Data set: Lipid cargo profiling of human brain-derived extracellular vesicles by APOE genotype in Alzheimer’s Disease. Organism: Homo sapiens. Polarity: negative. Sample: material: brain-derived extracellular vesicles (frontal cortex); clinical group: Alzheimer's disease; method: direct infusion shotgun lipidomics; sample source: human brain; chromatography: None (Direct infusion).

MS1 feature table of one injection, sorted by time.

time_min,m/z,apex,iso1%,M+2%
3.90,649.902,4.8e4,-,-
3.91,574.957,5.3e4,-,-
3.91,858.929,5.3e4,-,-
3.91,620.945,4.6e4,-,-
3.91,994.921,3.3e4,-,-
3.92,854.935,6.1e4,-,-
3.92,820.933,5.8e4,-,-
3.92,701.996,4.0e4,-,-
3.94,759.941,9.4e4,-,-
3.94,825.932,9.2e4,-,-
3.94,567.951,7.2e4,-,-
3.94,754.942,7.1e4,-,-
3.94,937.942,6.8e4,-,-
3.94,820.951,6.0e4,-,-
3.94,842.952,5.1e4,-,-
3.94,690.946,4.6e4,-,-
3.95,894.625,1.5e5,-,-
3.95,821.536,7.1e4,-,-
3.95,958.943,6.4e4,-,-
3.95,661.547,5.8e4,-,-
3.95,624.954,5.6e4,-,-
3.95,720.940,5.6e4,-,-
3.95,782.568,5.5e4,-,-
3.95,687.607,5.2e4,-,-
3.98,925.927,5.5e4,-,-
